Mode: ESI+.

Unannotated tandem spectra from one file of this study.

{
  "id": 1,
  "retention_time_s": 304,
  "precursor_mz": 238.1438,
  "mz": [52.3591,63.2796,116.2686,129.6602,208.0880,220.1335,238.1440],
  "intensity": [67,73,61,58,68,100,72]
}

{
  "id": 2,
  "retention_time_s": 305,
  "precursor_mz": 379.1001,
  "mz": [63.8321,82.8978,115.1273,164.7034,227.1978],
  "intensity": [100,81,86,85,72]
}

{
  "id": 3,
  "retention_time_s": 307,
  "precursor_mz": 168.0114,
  "mz": [54.5450,65.2110,69.6919,88.3298,150.0017,168.0121],
  "intensity": [57,52,52,59,87,100]
}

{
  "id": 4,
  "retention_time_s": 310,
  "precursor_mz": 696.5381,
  "mz": [100.1123,121.8768,139.0363,182.1543,696.5291],
  "intensity": [71,18,21,31,100]
}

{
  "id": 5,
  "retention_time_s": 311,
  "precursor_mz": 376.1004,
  "mz": [61.2130,91.4438,147.6131,175.0649,237.7849],
  "intensity": [79,100,90,87,93]
}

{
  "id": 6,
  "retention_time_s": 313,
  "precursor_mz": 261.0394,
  "mz": [69.6879,158.4680,246.0161,257.1776,261.0394],
  "intensity": [6,6,100,6,56]
}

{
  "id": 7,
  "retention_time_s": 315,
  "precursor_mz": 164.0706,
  "mz": [43.9232,96.9909,105.9777,164.0704],
  "intensity": [59,46,49,100]
}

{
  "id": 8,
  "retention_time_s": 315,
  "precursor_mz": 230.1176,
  "mz": [184.0761,197.0829,206.0712,212.0719,212.1075,230.1159],
  "intensity": [43,29,28,57,100,70]
}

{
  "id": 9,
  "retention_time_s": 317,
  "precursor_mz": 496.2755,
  "mz": [83.1839,85.0285,146.5977,196.7123],
  "intensity": [70,100,90,90]
}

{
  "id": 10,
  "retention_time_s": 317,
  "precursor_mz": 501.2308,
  "mz": [57.5705,58.9790,88.2450,150.4188,351.2957,501.2317],
  "intensity": [48,42,50,45,44,100]
}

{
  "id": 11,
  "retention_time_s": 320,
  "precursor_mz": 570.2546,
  "mz": [174.0679,219.1027,259.9189,270.2419,542.7105],
  "intensity": [52,100,23,20,24]
}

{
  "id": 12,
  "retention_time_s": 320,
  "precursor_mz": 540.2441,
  "mz": [126.7667,145.2835,174.0684,175.5491,219.1015,242.3552,255.8911,344.6109],
  "intensity": [27,28,32,34,100,38,38,30]
}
